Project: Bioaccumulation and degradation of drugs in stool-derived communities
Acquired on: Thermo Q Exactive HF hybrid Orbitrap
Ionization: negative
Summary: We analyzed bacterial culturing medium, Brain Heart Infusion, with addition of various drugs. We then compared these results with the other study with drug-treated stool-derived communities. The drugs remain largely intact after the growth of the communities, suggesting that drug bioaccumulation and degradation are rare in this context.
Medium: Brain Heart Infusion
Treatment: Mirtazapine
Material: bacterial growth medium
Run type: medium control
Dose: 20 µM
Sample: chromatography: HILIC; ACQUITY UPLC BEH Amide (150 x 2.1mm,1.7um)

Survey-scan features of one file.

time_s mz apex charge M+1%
76 381.039 5.1e5 - -
76 309.046 2.3e5 - -
76 527.227 1.9e5 1 37
76 333.083 1.7e5 - -
76 435.189 3.3e5 - -
76 309.028 2.5e5 - -
76 321.070 1.7e5 - -
77 373.173 2.8e5 - -
77 204.791 2.6e5 - -
77 311.044 2.3e5 - -
77 259.055 1.6e5 - -
77 226.986 3.1e5 - -
77 227.038 2.2e5 - -
77 287.004 6.4e5 - -
77 257.114 5.6e5 1 13
77 208.786 1.9e5 - -
77 444.181 1.8e5 - -
77 338.136 1.7e5 - -
77 222.765 1.4e5 - -
77 227.117 1.3e5 - -
78 289.002 7.2e5 1 11
78 314.172 6.0e5 - -
78 421.118 4.1e5 - -
78 224.988 3.1e5 - -
78 358.162 3.1e5 - -
78 307.030 2.9e5 - -
78 198.038 2.0e5 - -
78 276.120 2.0e5 - -
78 182.824 1.8e5 - -
78 261.109 1.7e5 - -
78 450.189 1.6e5 - -
78 215.067 1.3e5 - -
78 180.066 9.0e5 - -
78 183.113 5.2e5 1 14
78 163.006 1.4e5 - -
79 394.098 4.2e5 1 19
79 275.981 1.4e5 - -
79 224.763 1.3e5 - -
79 182.045 5.0e5 - -
79 206.789 3.9e5 - -
79 197.093 2.8e5 - -
79 196.061 1.8e5 - -
79 301.769 1.8e5 - -
79 287.705 1.5e5 - -
79 377.603 1.5e5 - -
79 315.028 1.3e5 - -
79 229.976 1.3e5 - -
79 188.998 1.3e5 - -
79 204.051 5.0e5 - -
79 380.146 4.2e5 - -
79 250.057 4.1e5 - -
79 375.605 2.0e5 - -
79 331.655 1.7e5 - -
79 239.140 1.5e5 - -
79 339.056 1.5e5 - -
79 341.136 1.4e5 - -
79 373.607 1.4e5 - -
79 287.013 1.2e5 - -
80 144.923 6.3e5 - -
80 294.689 5.4e5 - -
80 297.028 2.4e5 - -
80 335.110 2.2e5 - -
80 269.115 2.1e5 - -
80 298.684 1.9e5 - -
80 242.025 1.2e5 - -
80 250.739 5.4e5 - -
80 296.686 5.1e5 - -
80 329.014 4.9e5 - -
80 252.737 3.3e5 - -
80 248.741 2.4e5 - -
80 251.023 2.1e5 - -
80 292.691 2.1e5 - -
80 507.165 1.8e5 - -
80 329.658 1.6e5 - -
80 285.708 1.6e5 - -
80 343.013 1.4e5 - -
81 219.077 7.0e5 - -
81 283.978 6.3e5 1 10
81 171.041 6.0e5 - -
81 133.044 3.1e5 - -
81 130.079 2.9e5 - -
81 289.012 2.0e5 - -
81 227.169 1.8e5 - -
81 341.054 1.4e5 - -
81 193.017 1.2e5 - -
81 243.099 9.8e5 - -
81 331.012 4.8e5 - -
81 505.167 1.7e5 - -
81 241.758 1.6e5 - -
82 241.002 5.5e5 - -
82 177.040 5.2e5 - -
82 285.065 3.3e5 - -
82 356.146 2.4e5 - -
82 227.042 2.1e5 - -
82 341.016 1.4e5 - -
82 290.136 1.4e5 - -
82 239.004 5.4e5 - -
82 387.189 3.2e5 - -
82 383.146 2.2e5 - -
82 305.015 2.0e5 - -
82 361.162 2.2e5 - -
82 307.012 2.1e5 - -
82 268.019 1.4e5 - -
82 214.974 1.3e5 - -
82 281.998 1.2e5 - -
83 453.200 6.3e5 - -
83 262.039 2.9e5 - -
83 395.146 1.6e5 - -
83 339.002 1.3e5 - -
83 199.108 3.6e5 - -
83 273.071 2.2e5 - -
83 421.173 1.4e5 - -
83 337.004 1.3e5 - -
84 475.184 5.4e5 1 24
84 477.199 3.9e5 - -
84 385.173 3.1e5 - -
84 202.018 2.7e5 - -
84 325.013 2.6e5 - -
84 432.163 2.5e5 - -
84 89.039 1.5e5 - -
84 427.184 1.5e5 - -
84 271.094 1.4e5 - -
84 263.062 1.3e5 - -
84 451.184 1.0e6 1 24
84 293.136 4.7e5 - -
84 430.147 3.0e5 - -
84 489.199 2.3e5 1 28
84 338.110 2.3e5 - -
84 181.098 2.3e5 - -
84 406.162 2.0e5 - -
84 157.061 1.6e5 - -
84 336.130 1.6e5 - -
84 247.076 1.5e5 - -
84 289.039 1.4e5 - -
84 454.203 1.3e5 - -
84 409.173 1.3e5 - -
85 267.109 4.2e5 - -
85 114.019 3.9e5 - -
85 240.028 3.4e5 - -
85 167.001 3.3e5 - -
85 487.184 2.9e5 1 37
85 315.119 2.8e5 - -
85 436.184 2.5e5 - -
85 112.964 2.5e5 - -
85 332.021 2.5e5 - -
85 426.244 2.3e5 - -
85 165.066 1.9e5 - -
85 384.178 1.9e5 - -
85 511.183 1.8e5 - -
85 255.026 1.8e5 - -
85 287.994 1.6e5 - -
85 438.200 1.6e5 - -
85 321.018 1.5e5 - -
85 160.080 1.4e5 - -
85 287.033 1.3e5 - -
85 61.987 6.9e5 - -
85 382.162 6.0e5 1 19
85 113.035 5.2e5 - -
85 359.146 2.9e5 - -
85 71.013 2.3e5 - -
85 96.008 2.3e5 - -
85 316.151 2.2e5 - -
85 226.085 2.1e5 - -
85 293.076 2.1e5 - -
85 198.077 1.7e5 - -
85 295.103 1.3e5 - -
85 293.055 1.3e5 - -
85 257.097 2.4e5 - -
85 182.057 2.2e5 - -
85 290.125 2.2e5 - -
85 361.126 1.5e5 - -
85 132.619 1.4e5 - -
86 411.225 6.0e5 - -
86 313.141 3.5e5 - -
86 133.482 1.4e5 - -
86 350.092 1.2e5 - -
86 314.115 1.1e6 - -
86 201.088 5.0e5 - -
86 270.099 3.5e5 - -
86 133.055 3.0e5 - -
86 257.078 2.5e5 - -
86 388.188 2.4e5 - -
86 303.083 2.2e5 - -
86 358.199 1.8e5 - -
86 391.136 1.8e5 - -
86 238.049 1.6e5 - -
86 126.066 1.6e5 - -
86 158.050 1.5e5 - -
86 170.082 1.3e5 - -
86 275.095 1.3e5 - -
87 211.091 6.6e5 - -
87 135.054 5.1e5 - -
87 222.974 4.8e5 - -
87 367.162 3.5e5 - -
87 274.130 1.7e5 - -
87 306.120 1.5e5 - -
87 353.024 1.4e5 - -
87 255.099 1.2e5 - -
87 248.062 1.2e5 - -
87 133.021 1.3e6 1 6
87 133.045 5.7e5 - -
87 412.228 1.7e5 - -
87 224.054 1.3e5 - -
87 182.996 6.0e5 - -
87 202.072 2.9e5 - -
87 246.065 2.8e5 - -
87 142.050 2.5e5 - -
87 185.064 1.7e5 - -
88 125.046 1.0e6 - -
88 215.973 2.4e5 - -
88 213.088 2.1e5 - -
88 201.038 1.6e5 - -
88 408.145 1.5e5 - -
88 133.079 9.3e5 - -
88 156.103 3.7e5 - -
88 156.032 2.9e5 - -
88 203.082 2.3e5 - -
88 298.104 2.1e5 - -
88 232.975 2.0e5 - -
88 339.123 1.8e5 - -
88 373.162 1.6e5 - -
88 410.160 1.5e5 - -
89 263.071 1.3e6 1 11
89 159.046 5.5e5 - -
89 246.088 4.8e5 1 16
89 133.056 3.4e5 - -
89 218.026 2.1e5 - -
89 133.060 1.6e5 - -
89 258.062 4.2e5 - -
89 247.044 3.2e5 - -
89 369.130 3.2e5 - -
89 259.094 2.0e5 - -
89 301.012 1.4e5 - -
89 275.052 1.3e5 - -
90 248.033 6.8e5 1 13
90 226.995 1.8e5 - -
90 346.115 5.2e5 1 21
90 152.035 2.9e5 - -
91 454.184 4.7e5 1 22
91 326.050 4.6e5 - -
91 316.107 4.5e5 - -
91 248.023 3.8e5 - -
91 333.083 2.5e5 - -
91 300.073 2.3e5 - -
91 398.193 1.7e5 - -
91 325.184 1.6e5 - -
91 117.018 1.4e6 - -
91 196.072 5.9e5 - -
91 213.059 4.4e5 - -
91 256.838 1.9e5 - -
91 311.169 1.4e5 - -
91 303.027 1.3e5 - -
92 310.120 4.3e5 - -
92 176.082 3.0e5 - -
92 183.041 1.5e5 - -
92 205.009 1.4e5 - -
92 239.015 1.3e5 - -
92 245.045 2.1e5 - -
92 235.926 2.0e5 - -
92 305.216 1.4e5 - -
93 119.034 1.2e6 - -
93 270.066 4.5e5 - -
93 200.056 3.4e5 - -
93 179.034 1.7e5 - -
93 376.181 2.8e5 - -
93 296.042 1.9e5 - -
93 362.092 1.2e5 - -
93 189.034 1.0e6 - -
93 424.176 6.8e5 1 20
93 277.184 2.5e5 - -
93 128.996 2.4e5 - -
93 291.200 2.1e5 - -
93 232.939 1.9e5 - -
93 96.959 1.8e5 - -
93 270.110 1.7e5 - -
93 257.006 1.4e5 - -
93 430.220 1.2e5 - -
94 214.108 3.4e5 - -
94 184.043 2.8e5 - -
94 357.080 1.7e5 - -
94 342.027 1.4e5 - -
94 215.103 7.0e5 1 11
94 264.088 2.0e5 - -
94 186.077 1.2e5 - -
95 224.104 2.2e5 - -
95 500.226 2.1e5 - -
95 155.046 2.0e5 - -
95 457.231 1.9e5 - -
95 128.071 4.0e5 - -
95 302.092 3.9e5 - -
95 470.161 2.6e5 - -
95 252.948 2.5e5 - -
95 133.056 2.4e5 - -
95 348.076 1.7e5 - -
95 431.161 1.2e5 - -
95 101.024 7.2e5 - -
95 414.188 3.7e5 - -
95 127.000 3.1e5 - -
95 260.970 1.3e5 - -
95 111.008 1.3e5 - -
96 172.061 1.1e6 - -
96 236.056 6.4e5 1 19
96 362.149 5.6e5 1 24
96 321.109 3.6e5 - -
96 191.002 3.2e5 - -
96 189.040 2.6e5 - -
96 278.100 2.3e5 - -
96 147.026 2.1e5 - -
96 80.964 1.9e5 - -
96 207.008 1.7e5 - -
96 247.063 9.8e5 - -
96 177.022 8.7e5 - -
96 239.077 7.4e5 - -
96 218.960 6.5e5 - -
96 261.079 2.9e5 - -
96 246.067 2.4e5 - -
96 292.997 2.1e5 - -
96 155.011 1.7e5 - -
96 174.023 1.6e5 - -
96 347.146 1.5e5 - -
97 61.987 8.9e5 - -
97 129.019 7.7e5 - -
97 254.089 7.0e5 1 12
97 188.056 6.7e5 - -
97 187.022 2.3e5 - -
97 205.029 1.6e5 - -
97 313.032 1.3e5 - -
97 152.996 1.2e5 - -
97 160.061 9.9e5 1 9
97 393.134 8.0e5 - -
97 469.231 5.9e5 - -
97 222.063 3.6e5 - -
97 233.028 3.3e5 - -
97 175.061 3.0e5 - -
97 446.215 2.5e5 - -
97 383.144 2.2e5 - -
97 460.230 1.8e5 - -
97 87.023 1.7e5 - -
97 241.096 1.5e5 - -
97 145.031 1.5e5 - -
97 653.352 1.4e5 - -
98 279.093 3.3e5 - -
98 389.168 3.0e5 - -
98 478.186 2.7e5 - -
98 263.104 1.9e5 - -
98 286.061 1.6e5 - -
98 294.119 1.4e5 - -
98 522.177 1.2e5 - -
98 451.139 1.2e5 - -
98 170.023 4.4e5 - -
98 268.105 4.2e5 - -
98 440.166 3.4e5 - -
98 614.287 2.7e5 - -
98 133.611 1.8e5 - -
98 242.175 1.7e5 - -
98 299.016 1.5e5 - -
98 379.118 1.5e5 - -
98 403.172 1.4e5 - -
98 277.096 1.1e6 - -
98 61.987 8.0e5 - -
98 242.117 7.4e5 - -
98 60.279 6.0e5 - -
98 376.173 4.6e5 - -
98 387.050 3.9e5 - -
98 505.229 3.3e5 - -
98 107.035 3.1e5 - -
98 325.081 3.1e5 - -
98 140.985 2.2e5 - -
98 527.182 2.1e5 - -
98 779.293 1.8e5 - -
98 120.811 1.7e5 - -
98 402.188 1.4e5 - -
98 120.814 1.4e5 - -
99 197.129 1.2e6 1 16
99 60.280 6.7e5 - -
99 285.055 4.6e5 - -
99 180.052 4.0e5 - -
99 197.042 4.0e5 - -
99 372.160 3.9e5 - -
99 167.055 3.5e5 - -
99 181.017 3.3e5 - -
99 374.172 3.1e5 - -
99 243.044 2.7e5 - -
99 313.131 2.6e5 - -
99 583.170 1.7e5 - -
99 470.234 1.6e5 - -
99 139.006 1.4e5 - -
99 309.107 3.2e5 - -
99 159.007 2.8e5 - -
99 395.077 2.1e5 - -
99 616.299 2.0e5 - -
99 224.005 2.0e5 - -
99 172.021 1.5e5 - -
99 437.241 1.4e5 - -
99 359.136 1.4e5 - -
100 237.007 2.9e5 - -
100 252.088 2.2e5 - -
100 339.096 2.1e5 - -
100 358.162 1.9e5 - -
100 506.232 1.3e5 - -
